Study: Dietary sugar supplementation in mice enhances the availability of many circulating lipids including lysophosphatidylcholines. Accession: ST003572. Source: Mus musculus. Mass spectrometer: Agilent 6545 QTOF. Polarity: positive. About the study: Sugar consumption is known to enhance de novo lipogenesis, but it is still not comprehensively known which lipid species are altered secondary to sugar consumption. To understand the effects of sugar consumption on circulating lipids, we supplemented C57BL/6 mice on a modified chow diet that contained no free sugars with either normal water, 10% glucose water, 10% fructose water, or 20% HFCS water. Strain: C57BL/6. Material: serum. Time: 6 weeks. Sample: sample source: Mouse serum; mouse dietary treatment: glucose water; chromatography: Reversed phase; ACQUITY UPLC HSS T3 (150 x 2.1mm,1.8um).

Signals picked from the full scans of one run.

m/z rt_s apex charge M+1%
563.6 516 7.6e2 - -
646.0 517 6.2e2 - -
716.4 517 3.8e2 - -
646.5 517 3.0e2 - -
645.5 518 9.4e2 - -
836.7 520 3.9e2 - -
660.7 520 3.4e2 - -
748.8 521 6.9e2 - -
1166.7 522 2.7e2 - -
624.0 523 6.9e2 - -
904.7 523 3.1e2 - -
623.5 524 8.6e2 - -
610.8 524 3.6e2 - -
412.9 524 4.7e2 - -
484.4 524 4.0e2 - -
1012.7 524 3.6e2 - -
262.3 525 3.6e2 - -
730.6 526 4.4e2 - -
379.3 526 2.4e2 - -
601.9 528 5.4e2 - -
602.4 528 3.0e2 - -
528.4 528 2.4e2 - -
265.3 528 3.9e2 - -
632.8 528 3.8e2 - -
572.4 529 3.7e2 - -
398.4 529 9.9e2 - -
601.4 529 8.1e2 - -
326.3 530 1.4e3 1 37
257.3 531 3.8e2 - -
820.5 531 2.9e2 - -
399.4 532 3.3e2 - -
892.5 532 3.0e2 - -
579.4 533 7.9e2 - -
686.5 533 4.7e2 - -
410.4 534 3.1e2 - -
487.4 535 6.5e2 - -
616.5 535 2.9e2 - -
748.8 535 7.8e2 - -
424.3 535 5.6e2 - -
250.2 535 4.6e2 - -
579.9 535 4.6e2 - -
214.9 535 3.1e2 - -
408.3 536 1.5e3 1 34
193.2 536 5.3e2 - -
572.4 536 4.2e2 - -
458.4 536 7.2e2 - -
610.8 536 2.9e2 - -
228.2 537 1.3e3 - -
792.8 537 8.9e2 - -
836.8 537 3.6e2 - -
211.2 537 4.1e2 - -
371.1 537 3.5e2 - -
484.4 537 3.1e2 - -
908.6 537 3.1e2 - -
892.5 538 3.1e2 - -
1166.7 538 3.0e2 - -
557.4 539 8.0e2 - -
557.9 539 5.2e2 - -
434.8 539 4.4e2 - -
848.5 540 4.0e2 - -
660.8 540 3.9e2 - -
597.4 541 7.9e2 1 45
642.5 542 6.1e2 - -
618.3 542 3.6e2 - -
864.5 542 3.1e2 - -
219.2 543 6.9e2 - -
1012.7 544 3.5e2 - -
535.9 544 3.6e2 - -
265.3 544 2.5e2 - -
535.4 545 7.0e2 - -
529.4 546 5.7e2 - -
660.7 546 4.1e2 - -
616.5 546 2.8e2 - -
574.4 546 8.5e2 1 31
412.9 548 4.0e2 - -
513.4 550 6.1e2 - -
748.8 551 7.4e2 - -
892.5 551 2.9e2 - -
804.5 552 4.6e2 - -
598.5 552 6.0e2 - -
726.8 553 3.6e2 - -
257.3 553 3.6e2 - -
456.8 553 3.2e2 - -
962.7 553 4.4e2 - -
716.4 554 3.3e2 - -
660.7 555 4.2e2 - -
678.5 556 3.7e2 - -
964.7 556 3.7e2 - -
236.9 556 3.1e2 - -
214.9 556 2.7e2 - -
792.8 557 6.4e2 - -
491.4 558 4.3e2 - -
716.4 560 3.4e2 - -
554.5 560 5.1e2 - -
1034.7 562 2.6e2 - -
1166.7 562 3.5e2 - -
836.8 563 3.9e2 - -
748.8 564 5.9e2 - -
257.3 564 4.3e2 - -
469.4 564 4.2e2 - -
892.5 565 3.5e2 - -
214.9 565 3.4e2 - -
924.8 565 3.3e2 - -
672.4 566 3.3e2 - -
660.5 566 3.0e2 - -
1144.7 567 3.3e2 - -
792.8 567 6.8e2 - -
390.9 567 3.0e2 - -
265.3 567 2.7e2 - -
211.2 568 5.7e2 - -
424.3 568 8.1e2 - -
181.2 568 3.0e2 - -
430.4 569 1.4e3 1 29
250.2 569 6.6e2 - -
244.2 569 5.1e2 - -
163.1 569 3.1e2 - -
487.4 569 1.3e3 1 30
430.4 569 1.2e3 1 38
193.2 569 7.7e2 - -
209.2 569 4.2e2 - -
175.1 569 3.7e2 - -
226.2 569 3.7e2 - -
228.2 570 1.5e3 1 16
198.2 570 4.3e2 - -
221.2 570 5.2e2 - -
510.4 570 4.1e2 - -
632.8 570 3.4e2 - -
1122.7 570 2.9e2 - -
540.3 571 7.9e2 - -
453.2 571 6.8e2 - -
554.3 571 4.5e2 - -
1166.7 571 2.9e2 - -
748.8 571 7.0e2 - -
876.7 572 3.9e2 - -
456.8 572 3.0e2 - -
864.5 573 3.1e2 - -
760.5 574 3.3e2 - -
748.8 574 6.6e2 - -
724.4 575 7.7e2 - -
738.5 575 4.0e2 - -
616.5 575 3.0e2 - -
528.4 576 3.5e2 - -
236.9 576 3.2e2 - -
682.8 576 3.0e2 - -
832.6 577 4.0e2 - -
1122.7 577 3.0e2 - -
423.3 578 3.0e2 - -
748.8 579 6.0e2 - -
1144.7 579 3.5e2 - -
484.4 580 2.4e2 - -
466.4 582 3.8e2 - -
681.5 582 3.3e2 - -
265.3 582 2.8e2 - -
214.9 582 3.8e2 - -
1166.7 584 3.1e2 - -
748.8 584 5.4e2 - -
448.4 584 5.4e2 - -
788.6 584 4.4e2 - -
434.8 584 3.3e2 - -
328.3 584 3.0e2 - -
924.8 585 3.9e2 - -
519.4 585 3.5e2 - -
682.0 585 3.3e2 - -
449.4 585 2.7e2 - -
540.3 586 5.8e2 - -
453.3 586 3.5e2 - -
453.2 586 3.0e2 - -
1020.8 587 3.8e2 - -
726.8 587 3.0e2 - -
704.5 587 4.9e2 - -
236.9 587 4.6e2 - -
681.4 587 3.1e2 - -
1144.7 587 2.6e2 - -
748.8 588 6.4e2 - -
655.5 588 4.2e2 - -
760.5 589 3.3e2 - -
892.5 590 4.5e2 - -
659.3 590 9.3e2 1 40
637.3 590 5.5e2 - -
637.5 590 3.4e2 - -
572.4 590 3.2e2 - -
484.4 591 4.9e2 - -
744.6 592 3.5e2 - -
610.8 594 2.6e2 - -
1012.7 595 3.3e2 - -
716.4 595 4.1e2 - -
892.5 595 3.3e2 - -
748.8 596 5.9e2 - -
703.5 596 3.5e2 - -
412.9 597 3.7e2 - -
528.4 597 3.3e2 - -
224.9 597 3.9e2 - -
682.8 597 2.5e2 - -
700.5 599 2.8e2 - -
858.7 599 2.6e2 - -
792.8 600 5.7e2 - -
214.9 600 3.4e2 - -
1012.7 601 3.2e2 - -
632.8 601 3.5e2 - -
848.5 602 2.8e2 - -
681.5 603 4.1e2 - -
412.9 603 3.4e2 - -
236.9 604 3.0e2 - -
703.5 605 3.2e2 - -
748.8 608 5.0e2 - -
571.4 608 3.4e2 - -
792.8 609 6.0e2 - -
660.0 609 4.0e2 - -
791.6 609 3.8e2 - -
484.4 609 3.2e2 - -
563.6 610 5.8e2 - -
656.5 610 4.0e2 - -
792.1 610 3.3e2 - -
430.4 611 1.1e3 - -
458.4 611 9.0e2 - -
431.3 611 7.4e2 - -
453.3 611 6.1e2 - -
858.7 611 3.5e2 - -
409.3 611 8.6e2 - -
472.4 611 6.5e2 - -
257.2 611 4.9e2 - -
892.5 611 3.0e2 - -
477.4 612 4.4e2 - -
198.2 612 3.3e2 - -
325.3 612 3.0e2 - -
748.8 613 6.4e2 - -
338.3 613 2.8e2 - -
792.8 613 7.9e2 - -
302.2 613 6.2e2 - -
990.7 613 4.9e2 - -
836.8 613 4.3e2 - -
390.9 613 3.7e2 - -
280.3 614 1.5e3 1 26
214.9 614 6.7e2 - -
236.9 614 5.8e2 - -
278.2 614 4.6e2 - -
228.2 614 4.5e2 - -
924.8 614 3.8e2 - -
1188.7 614 3.2e2 - -
748.8 614 7.5e2 - -
412.9 614 4.5e2 - -
326.3 614 3.7e2 - -
616.8 615 1.2e3 - -
408.3 615 1.1e3 - -
814.8 615 7.1e2 - -
770.1 615 5.6e2 - -
451.3 615 5.3e2 - -
726.8 615 4.4e2 - -
1012.7 615 4.2e2 - -
610.8 615 4.2e2 - -
279.2 615 4.1e2 - -
1166.7 615 4.0e2 - -
808.8 615 3.6e2 - -
250.2 615 2.6e2 - -
594.8 615 1.6e3 - -
202.9 615 1.4e3 - -
257.2 615 8.3e2 - -
265.3 615 5.2e2 - -
434.8 615 4.8e2 - -
1122.7 615 4.3e2 - -
456.8 615 3.8e2 - -
306.3 615 1.3e3 1 28
792.8 615 8.1e2 - -
565.6 615 5.1e2 - -
326.3 615 3.1e2 - -
305.3 616 8.2e2 - -
301.2 616 6.2e2 - -
1144.7 616 3.7e2 - -
632.8 616 3.8e2 - -
266.2 617 3.7e2 - -
682.8 617 3.6e2 - -
747.5 618 7.3e2 - -
748.0 618 6.5e2 - -
593.9 618 3.9e2 - -
548.4 619 3.8e2 - -
414.4 619 4.2e2 - -
682.0 620 4.1e2 - -
612.5 621 2.6e2 - -
725.5 622 1.1e3 1 49
726.0 623 7.5e2 - -
848.5 623 3.9e2 - -
528.4 624 4.8e2 - -
858.7 626 3.8e2 - -
458.4 626 1.3e3 1 26
660.0 626 3.6e2 - -
484.4 626 3.5e2 - -
610.8 626 3.3e2 - -
704.0 627 1.0e3 - -
672.4 627 3.1e2 - -
703.5 628 1.4e3 1 46
804.5 628 4.1e2 - -
638.0 629 4.1e2 - -
593.9 629 3.9e2 - -
434.8 629 3.7e2 - -
716.4 629 3.0e2 - -
491.4 630 3.2e2 - -
549.4 631 5.0e2 - -
616.0 631 4.4e2 - -
473.4 631 3.8e2 - -
682.0 632 1.1e3 1 33
456.8 632 3.6e2 - -
892.5 632 3.1e2 - -
549.9 632 3.1e2 - -
858.7 633 3.7e2 - -
682.5 634 6.0e2 - -
1012.7 634 3.2e2 - -
591.6 636 1.2e3 - -
293.3 636 4.8e2 - -
660.0 638 1.3e3 - -
592.6 638 6.3e2 - -
748.8 638 4.6e2 - -
412.9 638 3.7e2 - -
224.9 638 3.2e2 - -
354.3 639 6.1e2 - -
760.5 639 4.2e2 - -
946.8 639 4.1e2 - -
283.3 639 1.7e3 - -
304.3 639 1.5e3 - -
408.3 639 5.3e2 - -
214.9 639 4.5e2 - -
236.9 639 3.4e2 - -
716.4 639 2.9e2 - -
725.5 639 2.8e2 - -
505.4 640 4.2e2 - -
302.2 640 2.6e2 - -
792.8 640 7.7e2 - -
430.4 641 5.3e2 - -
578.0 641 4.2e2 - -
365.3 642 4.5e2 - -
383.4 642 1.7e3 1 34
1012.7 642 3.0e2 - -
440.4 642 3.0e2 - -
638.0 643 1.4e3 - -
571.9 643 4.1e2 - -
577.4 644 6.4e2 - -
458.4 645 4.6e2 - -
456.8 645 3.4e2 - -
610.8 645 3.1e2 - -
527.4 646 2.9e2 - -
632.8 647 2.8e2 - -
236.9 648 3.4e2 - -
616.0 648 1.5e3 - -
214.9 648 4.5e2 - -
704.0 648 3.3e2 - -
473.4 652 3.1e2 - -
660.0 654 4.0e2 - -
412.9 654 3.9e2 - -
858.7 654 3.4e2 - -
593.9 655 1.6e3 - -
848.5 655 3.8e2 - -
904.7 655 2.8e2 - -
748.8 656 4.2e2 - -
549.9 657 3.7e2 - -
311.3 657 1.5e3 - -
892.5 657 3.1e2 - -
610.8 658 3.0e2 - -
704.5 659 3.0e2 - -
571.9 660 1.1e3 - -
632.8 660 3.4e2 - -
716.4 660 2.9e2 - -
1124.8 660 3.5e2 - -
704.0 660 3.4e2 - -
1012.7 661 3.1e2 - -
682.8 662 4.8e2 - -
340.4 663 3.7e2 - -
484.4 663 3.1e2 - -
336.3 665 1.4e3 - -
946.8 665 5.3e2 - -
804.5 665 4.5e2 - -
748.8 665 4.5e2 - -
660.0 665 3.6e2 - -
792.8 666 7.0e2 - -
550.4 666 5.0e2 - -
904.7 666 2.9e2 - -
549.9 667 1.1e3 - -
606.5 667 8.4e2 - -
607.0 667 5.9e2 - -
337.3 667 4.4e2 - -
549.4 668 1.6e3 - -
1080.8 668 4.4e2 1 78
638.0 668 4.4e2 - -
412.5 668 3.3e2 - -
703.5 669 5.0e2 - -
858.7 669 3.5e2 - -
214.9 670 3.7e2 - -
630.2 670 4.8e2 - -
484.4 670 3.7e2 - -
704.5 670 3.5e2 - -
628.2 671 9.5e2 1 55
412.9 671 4.0e2 - -
456.8 671 3.5e2 - -
257.3 671 2.8e2 - -
440.4 672 3.5e2 - -
527.4 672 1.4e3 1 42
1012.7 672 3.6e2 - -
371.1 672 3.5e2 - -
527.9 674 8.8e2 - -
582.5 674 4.0e2 - -
716.4 674 3.5e2 - -
1036.8 674 5.8e2 1 71
